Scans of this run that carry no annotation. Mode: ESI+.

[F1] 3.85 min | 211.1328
strong (>30%): 81.034 81.070 83.050 83.086
medium (5-30%): 55.055 67.055 79.055 91.054 93.070 95.049 95.086 105.070 119.085 193.122

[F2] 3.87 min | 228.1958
strong (>30%): 67.055 81.070 83.086 95.086 109.101
medium (5-30%): 55.055 69.070 93.070 97.101 119.086 123.117 133.101 175.148 212.065

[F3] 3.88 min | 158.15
strong (>30%): 55.935 102.092 106.992 125.003 128.951 135.945 158.154
medium (5-30%): 57.071 78.997 90.948 97.008 117.960 146.961 153.956

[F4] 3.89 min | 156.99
strong (>30%): 102.092 106.992 115.964 125.002
medium (5-30%): 57.071 74.938 78.997 92.948 97.008 126.955 133.975
weak (<5%): 53.940 69.070 110.071

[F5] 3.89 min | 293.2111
strong (>30%): 95.050 95.086 151.112 293.210
medium (5-30%): 55.055 67.055 71.086 81.070 93.070 107.086 109.101 119.086 121.101 133.101

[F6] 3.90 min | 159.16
strong (>30%): 55.935 102.092 117.960 128.951 135.945 146.961 159.157
medium (5-30%): 57.071 88.969 90.948 107.951 114.972 125.003 153.956

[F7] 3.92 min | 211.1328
strong (>30%): 67.055 81.034 81.070 83.050 83.086 95.049 95.086
medium (5-30%): 55.055 79.055 91.055 93.070 97.101 105.070 119.086

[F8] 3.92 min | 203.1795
strong (>30%): 95.086 107.086 109.101 119.086 133.101 147.117 203.179
medium (5-30%): 81.070 93.070 105.070 121.101 123.117 161.132 175.148

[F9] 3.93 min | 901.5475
strong (>30%): 545.218
medium (5-30%): 499.212 500.211 517.224 518.228 529.224 530.225 535.233 546.221 555.200 562.216 573.213 574.213 605.242

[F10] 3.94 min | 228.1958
strong (>30%): 67.055 81.070 83.086 95.086 109.101
medium (5-30%): 55.055 69.070 93.070 97.101 107.086 119.086 133.101 175.148 212.066

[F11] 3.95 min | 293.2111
strong (>30%): 93.070 95.049 95.086 151.111 293.210
medium (5-30%): 67.055 71.086 81.070 99.080 107.086 109.101 119.085 165.127 275.200

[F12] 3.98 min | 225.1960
strong (>30%): 100.112 225.196
medium (5-30%): 61.040 83.086 143.118
weak (<5%): 55.055 101.116

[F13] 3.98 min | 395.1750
strong (>30%): 98.097 311.116
medium (5-30%): 182.154 312.119
weak (<5%): 64.948 395.175

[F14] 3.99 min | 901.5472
strong (>30%): 545.218
medium (5-30%): 499.212 500.217 517.222 518.228 527.203 529.223 530.223 546.220 555.203 563.223 573.210 574.214 605.238

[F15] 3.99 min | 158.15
strong (>30%): 55.935 97.008 106.992 125.002 128.951 135.945
medium (5-30%): 78.997 90.948 102.091 114.972 117.960 146.961 153.956 158.154

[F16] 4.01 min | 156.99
strong (>30%): 74.938 106.992 115.964 125.002
medium (5-30%): 78.997 92.948 97.008 102.092 126.955 133.974
weak (<5%): 53.940 72.938 110.071 113.964

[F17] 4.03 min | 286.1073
strong (>30%): 253.072 271.083 286.107
medium (5-30%): 272.086
weak (<5%): 254.077

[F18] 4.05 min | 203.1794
strong (>30%): 84.960 95.086 105.070 109.101 119.086 133.101 147.117 203.179
medium (5-30%): 69.070 81.070 107.086 121.101 148.120 161.132

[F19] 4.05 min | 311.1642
strong (>30%): 227.106
medium (5-30%): 98.097 228.110 293.153 311.163
weak (<5%): 67.055 255.138

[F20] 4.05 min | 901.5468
strong (>30%): 545.218
medium (5-30%): 69.070 499.211 517.223 518.230 529.223 546.221 555.203 563.227 573.212 574.214 605.239
weak (<5%): 530.222 535.231

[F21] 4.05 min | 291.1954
strong (>30%): 79.055 81.070 105.070 107.086 109.065 117.070 119.086 131.085 135.080 145.101 147.080 273.184 291.195
medium (5-30%): 67.055

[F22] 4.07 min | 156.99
strong (>30%): 106.992 115.964 125.002
medium (5-30%): 74.938 78.997 92.948 97.008 126.955 133.974
weak (<5%): 53.940 72.938 102.091 110.071 113.964

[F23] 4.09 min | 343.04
strong (>30%): 313.033 328.021 343.044
medium (5-30%): 240.232 285.039 312.998 314.037 327.013 329.024
weak (<5%): 299.019 310.010 312.027

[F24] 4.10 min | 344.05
strong (>30%): 313.033 328.021 329.024 344.048
medium (5-30%): 240.232 285.039 286.042 312.026 312.997 314.037 327.012
weak (<5%): 299.018 310.010 330.026

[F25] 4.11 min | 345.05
strong (>30%): 314.037 329.024 345.050
medium (5-30%): 286.042 313.031 314.001 315.039 328.019 330.026
weak (<5%): 243.101 285.038 287.045 299.014 300.021

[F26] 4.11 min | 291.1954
strong (>30%): 55.055 67.055 79.055 81.070 91.055 93.070 97.101 107.086 117.070 119.086 131.086 135.080 145.101 147.080

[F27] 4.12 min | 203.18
strong (>30%): 95.086 109.101 119.086 133.101 147.117 203.179
medium (5-30%): 81.070 84.960 93.070 105.070 107.086 121.101 161.132 175.112

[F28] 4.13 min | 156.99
strong (>30%): 106.992 115.964 125.003
medium (5-30%): 74.938 78.997 92.948 97.008 133.975
weak (<5%): 53.940 72.938 102.092 110.071 113.964 126.956

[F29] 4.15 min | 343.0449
strong (>30%): 313.033 328.021 343.044
medium (5-30%): 240.232 285.039 312.025 312.998 314.037 327.014 329.025
weak (<5%): 298.010 299.019

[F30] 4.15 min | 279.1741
strong (>30%): 195.117 211.111 219.117 221.132 223.111 235.148 237.127 261.163 279.174
medium (5-30%): 218.109 221.097 236.119 237.164 246.140

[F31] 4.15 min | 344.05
strong (>30%): 313.033 328.021 329.024 344.048
medium (5-30%): 64.068 226.216 240.232 285.039 312.026 312.997 314.037 327.012
weak (<5%): 286.042 330.026

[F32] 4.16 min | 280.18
strong (>30%): 195.117 211.111 219.116 221.132 223.111 235.148 237.127 261.163
medium (5-30%): 212.115 218.109 221.097 224.115 246.140 262.167

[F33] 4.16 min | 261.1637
strong (>30%): 246.140 261.164
medium (5-30%): 218.109 219.116 231.117 232.124 247.143
weak (<5%): 204.093 207.117 217.101 220.120 233.131 245.132 259.149

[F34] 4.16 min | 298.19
strong (>30%): 211.112
medium (5-30%): 195.116 212.115 221.132 223.112 227.106 235.148 237.127 261.164
weak (<5%): 163.076 219.116 262.168 279.174 298.188

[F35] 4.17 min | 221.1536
strong (>30%): 79.055 81.070 93.070 95.086 107.086 161.132 203.179 206.109 221.154
medium (5-30%): 95.049 105.070 119.086 121.101 147.117

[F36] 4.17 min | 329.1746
strong (>30%): 99.081 109.101 127.112 161.060 201.054 201.091 243.101
medium (5-30%): 101.060 147.080 163.075 215.107 227.106 229.123 329.175

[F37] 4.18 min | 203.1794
strong (>30%): 95.086 107.086 109.101 133.065 147.117 203.179
medium (5-30%): 81.070 84.960 93.070 105.070 119.086 121.101 133.101 161.132

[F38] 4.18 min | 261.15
strong (>30%): 218.109 219.116 231.117 232.124 246.140
medium (5-30%): 217.101 220.121 233.132 247.143
weak (<5%): 203.085 204.094 207.116 245.132 259.149

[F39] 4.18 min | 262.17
strong (>30%): 218.109 219.116 231.117 232.122 246.140 247.143 262.167
medium (5-30%): 207.117 217.101 220.120 233.130
weak (<5%): 81.070 204.093 245.133

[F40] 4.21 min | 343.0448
strong (>30%): 240.232 313.033 328.021 343.044
medium (5-30%): 285.039 312.026 312.998 314.037 327.013 329.024

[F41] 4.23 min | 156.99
strong (>30%): 106.992 115.964 125.002
medium (5-30%): 74.938 78.997 92.948 97.008 133.975
weak (<5%): 53.940 72.938 110.071 113.964 126.955

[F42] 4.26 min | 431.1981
strong (>30%): 220.087 313.144 431.198
medium (5-30%): 195.092 221.090 237.113 314.147

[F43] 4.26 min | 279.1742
strong (>30%): 149.023 195.117 211.112 219.116 221.132 223.112 235.148 237.127 261.164 279.173
medium (5-30%): 218.109 221.097 236.119 246.140

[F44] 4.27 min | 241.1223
strong (>30%): 195.117 223.112
medium (5-30%): 57.071 71.086 95.086 109.101 165.070 180.093 183.174 196.120 205.101 208.088 208.883 224.115

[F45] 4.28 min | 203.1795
strong (>30%): 81.070 95.086 105.070 109.101 119.086 133.101 147.117 161.133 203.179
medium (5-30%): 69.070 84.960 107.086 121.101 175.148

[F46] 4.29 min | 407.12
strong (>30%): 348.079 373.087 376.074 377.076 391.097
medium (5-30%): 212.118 344.048 345.093 358.064 360.079 374.090 390.090 392.100 407.124

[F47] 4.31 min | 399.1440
strong (>30%): 135.044 157.065 173.060 181.086 203.070
medium (5-30%): 129.070 161.060 166.062 185.060 187.075 213.055 231.064 335.091 350.114

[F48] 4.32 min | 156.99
strong (>30%): 106.992 115.964 125.003
medium (5-30%): 74.938 78.997 92.948 97.008 133.975
weak (<5%): 72.938 110.071 113.964 114.966 126.955

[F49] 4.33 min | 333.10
strong (>30%): 217.086 245.080
medium (5-30%): 135.044 174.067 185.060 187.075 218.089 230.057 291.086
weak (<5%): 113.964 273.075 301.177

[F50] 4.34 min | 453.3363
strong (>30%): 95.086 107.086 109.101 119.086 121.101 133.101 159.117 161.132 175.148 187.148 189.164 201.164 203.179 213.163

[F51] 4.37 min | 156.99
strong (>30%): 106.992 115.964 125.002
medium (5-30%): 74.938 78.997 92.948 97.008 133.974
weak (<5%): 53.940 72.938 110.071 113.964 126.955

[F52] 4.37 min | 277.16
strong (>30%): 235.169
medium (5-30%): 57.070 179.106 219.117 236.172 247.111 262.135 277.158
weak (<5%): 107.086 221.132 235.114 248.119 249.163 275.143

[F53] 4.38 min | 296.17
strong (>30%): 211.111
medium (5-30%): 209.096 212.115 239.143
weak (<5%): 240.147 277.158

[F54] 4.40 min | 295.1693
strong (>30%): 211.111
medium (5-30%): 209.096 212.115 239.143 295.169
weak (<5%): 277.158

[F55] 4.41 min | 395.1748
strong (>30%): 98.097 311.117
medium (5-30%): 182.154 312.119
weak (<5%): 99.100

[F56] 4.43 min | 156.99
strong (>30%): 74.938 106.992 115.964 125.002
medium (5-30%): 78.997 92.948 97.008 133.974
weak (<5%): 72.938 110.071 113.964 126.955

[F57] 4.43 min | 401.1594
strong (>30%): 181.086
medium (5-30%): 131.049 135.044 161.059 182.089
weak (<5%): 166.062 173.059 223.096 334.119

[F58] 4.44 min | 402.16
strong (>30%): 131.049 181.086
medium (5-30%): 135.044 161.059 182.089
weak (<5%): 132.052 136.047 166.062 173.060 334.119

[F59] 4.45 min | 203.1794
strong (>30%): 95.086 105.070 109.101 119.086 133.101 147.117 161.132 203.179
medium (5-30%): 69.070 81.070 84.960 107.086 121.101 123.117

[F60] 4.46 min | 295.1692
strong (>30%): 211.111
medium (5-30%): 209.096 212.114 239.143
weak (<5%): 81.070 277.158 295.170

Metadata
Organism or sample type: Euphorbiaceae
MS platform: Q-Exactive Plus
Study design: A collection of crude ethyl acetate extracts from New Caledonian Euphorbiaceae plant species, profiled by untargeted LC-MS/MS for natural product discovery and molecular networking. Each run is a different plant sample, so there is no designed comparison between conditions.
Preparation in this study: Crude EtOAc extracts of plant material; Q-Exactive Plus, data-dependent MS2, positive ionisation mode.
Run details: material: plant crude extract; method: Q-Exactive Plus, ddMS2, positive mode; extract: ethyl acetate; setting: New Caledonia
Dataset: New Caledonian Euphorbiaceae part1
